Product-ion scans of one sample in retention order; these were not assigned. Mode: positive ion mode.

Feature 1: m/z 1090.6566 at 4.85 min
ProductMz	504.313	522.323	505.316	540.333	523.326	558.341	506.316	541.338	524.328	559.352	580.334	379.299	542.339	558.278	464.285	507.311
int	1.000	0.700	0.313	0.247	0.204	0.114	0.094	0.083	0.061	0.052	0.050	0.049	0.027	0.026	0.025	0.022

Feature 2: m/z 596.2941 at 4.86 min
ProductMz	596.292	578.276	579.282	594.277	542.263	558.238	518.191	148.003	504.319	560.257	580.293	544.307	213.167	539.289	580.266	559.240	253.172	561.270
int	1.000	0.119	0.037	0.025	0.023	0.020	0.018	0.016	0.015	0.014	0.014	0.013	0.012	0.011	0.011	0.009	0.009	0.009

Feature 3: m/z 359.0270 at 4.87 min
ProductMz	344.975	359.024	342.997	345.975	346.972	326.968	253.198	345.933	135.116	133.100	344.001	324.980	347.977	95.087	327.965	344.876	261.186	341.023
int	1.000	0.387	0.251	0.193	0.156	0.150	0.116	0.095	0.084	0.067	0.055	0.053	0.048	0.047	0.045	0.042	0.040	0.037

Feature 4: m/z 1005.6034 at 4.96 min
ProductMz	467.282	449.271	464.282	369.313	351.303	387.323	465.283	450.274	468.283	370.317	352.306	463.284	469.280	482.294	388.329	500.304	451.273	466.284
int	1.000	0.984	0.962	0.740	0.598	0.499	0.300	0.298	0.286	0.231	0.206	0.171	0.129	0.119	0.111	0.105	0.102	0.087

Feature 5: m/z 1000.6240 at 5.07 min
ProductMz	466.297	467.300	463.286	481.299	468.299	464.288	482.299	484.306	383.329	341.284	365.319	126.021	401.342	384.336	465.279	323.276
int	1.000	0.298	0.202	0.130	0.083	0.075	0.070	0.063	0.062	0.057	0.054	0.034	0.034	0.029	0.023	0.021

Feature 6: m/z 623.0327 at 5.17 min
ProductMz	623.032	540.004	477.989	558.017	393.969	475.992	455.990	413.976	415.970	541.010	331.951	351.959	289.943	457.985	329.960	353.954	559.019	478.983
int	1.000	0.941	0.355	0.329	0.205	0.201	0.184	0.137	0.132	0.118	0.108	0.089	0.077	0.069	0.052	0.048	0.048	0.045

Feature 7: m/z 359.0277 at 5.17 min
ProductMz	344.974	359.029	342.995	345.977	346.979	326.967	343.997	341.013	324.985	342.015	342.947	107.089	327.966	328.962	105.066	183.117	229.168	187.153
int	1.000	0.490	0.310	0.238	0.160	0.138	0.116	0.107	0.066	0.052	0.045	0.044	0.035	0.032	0.032	0.026	0.022	0.022

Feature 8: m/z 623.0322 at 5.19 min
ProductMz	540.006	623.031	477.989	558.017	393.970	475.994	455.989	413.976	541.008	415.971	331.953	351.960	289.944	457.983	373.965	559.018	287.947	290.924
int	1.000	0.984	0.390	0.360	0.251	0.245	0.230	0.158	0.154	0.148	0.120	0.083	0.072	0.063	0.055	0.051	0.051	0.050

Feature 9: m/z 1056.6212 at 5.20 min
ProductMz	441.333	459.342	539.301	383.329	481.296	442.336	463.286	460.347	436.376	365.319	401.341	482.302	384.333	540.305	506.329	483.295	454.389	464.290
int	1.000	0.896	0.615	0.454	0.407	0.295	0.280	0.277	0.276	0.254	0.237	0.229	0.223	0.221	0.196	0.193	0.189	0.188

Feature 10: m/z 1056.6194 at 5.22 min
ProductMz	441.333	459.343	539.298	383.329	481.298	442.336	463.286	460.344	436.377	482.299	384.332	401.340	506.328	365.318	464.290	540.304	483.297	454.389
int	1.000	0.927	0.533	0.455	0.403	0.291	0.289	0.271	0.259	0.257	0.243	0.231	0.219	0.218	0.194	0.188	0.166	0.152

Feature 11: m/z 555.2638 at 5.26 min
ProductMz	555.266	537.263	475.320	504.312	201.156	520.254	215.182	383.338	519.257	441.330	520.887	536.964	538.915	538.253	365.315	379.299	437.247	279.208
int	1.000	0.097	0.082	0.064	0.034	0.034	0.033	0.033	0.032	0.030	0.028	0.027	0.027	0.026	0.025	0.025	0.025	0.024

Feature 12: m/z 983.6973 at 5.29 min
ProductMz	414.335	396.323	463.285	481.298	415.337	450.354	383.326	432.346	411.323	393.311	365.316	397.326	464.284	401.341	429.336	482.302	384.332	467.372
int	1.000	0.601	0.469	0.362	0.308	0.261	0.258	0.238	0.236	0.228	0.203	0.191	0.190	0.155	0.142	0.142	0.115	0.087

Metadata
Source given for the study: animalia
MS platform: maXis
Preparation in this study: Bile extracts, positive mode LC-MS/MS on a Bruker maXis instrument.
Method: positive mode LC-MS/MS, maXis
Material: bile
Study: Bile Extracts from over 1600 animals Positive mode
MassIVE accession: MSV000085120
